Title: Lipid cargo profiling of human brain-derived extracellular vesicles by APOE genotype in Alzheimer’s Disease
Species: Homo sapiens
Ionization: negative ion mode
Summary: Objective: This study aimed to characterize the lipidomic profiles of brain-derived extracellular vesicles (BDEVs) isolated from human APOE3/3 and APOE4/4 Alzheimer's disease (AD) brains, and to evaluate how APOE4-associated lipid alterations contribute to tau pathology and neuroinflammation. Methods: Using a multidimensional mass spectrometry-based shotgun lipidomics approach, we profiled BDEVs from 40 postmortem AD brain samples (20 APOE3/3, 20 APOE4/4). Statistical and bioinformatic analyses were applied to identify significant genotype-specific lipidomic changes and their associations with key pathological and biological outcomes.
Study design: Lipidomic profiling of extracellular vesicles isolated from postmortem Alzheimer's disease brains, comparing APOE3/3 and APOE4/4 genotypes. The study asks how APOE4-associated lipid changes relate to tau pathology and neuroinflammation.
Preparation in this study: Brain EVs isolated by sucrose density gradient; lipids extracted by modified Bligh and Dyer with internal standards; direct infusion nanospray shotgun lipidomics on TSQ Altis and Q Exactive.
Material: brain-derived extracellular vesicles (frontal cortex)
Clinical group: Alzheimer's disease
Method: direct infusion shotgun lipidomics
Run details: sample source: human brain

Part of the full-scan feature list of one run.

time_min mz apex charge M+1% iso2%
1.22 795.521 6.7e4 - - -
1.22 914.587 6.4e4 - - -
1.22 819.538 6.2e4 - - -
1.22 641.352 6.2e4 - - -
1.22 638.369 5.8e4 - - -
1.22 949.532 5.8e4 - - -
1.22 914.507 5.4e4 - - -
1.22 743.489 5.0e4 - - -
1.22 827.307 4.8e4 - - -
1.22 930.638 4.4e4 - - -
1.22 637.357 4.4e4 - - -
1.22 856.500 4.2e4 - - -
1.22 692.380 4.1e4 - - -
1.22 662.370 4.0e4 - - -
1.22 927.510 3.9e4 - - -
1.22 788.584 3.6e4 - - -
1.22 830.594 3.4e4 - - -
1.22 558.316 3.3e4 - - -
1.23 563.337 8.8e4 - - -
1.23 862.611 8.6e4 - - -
1.23 798.532 8.5e4 1 54 -
1.23 826.562 7.5e4 - - -
1.23 585.436 7.4e4 - - -
1.23 825.310 6.5e4 - - -
1.23 652.384 6.5e4 - - -
1.23 784.512 6.5e4 - - -
1.23 828.579 6.2e4 - - -
1.23 731.225 6.1e4 - - -
1.23 772.522 6.1e4 - - -
1.23 838.597 6.1e4 - - -
1.23 866.522 6.0e4 - - -
1.23 794.570 5.7e4 - - -
1.23 975.786 5.5e4 - - -
1.23 868.608 5.5e4 - - -
1.23 878.670 4.8e4 - - -
1.23 781.539 4.7e4 - - -
1.23 902.548 4.3e4 - - -
1.23 797.519 4.2e4 - - -
1.23 841.539 3.8e4 - - -
1.23 830.555 3.8e4 - - -
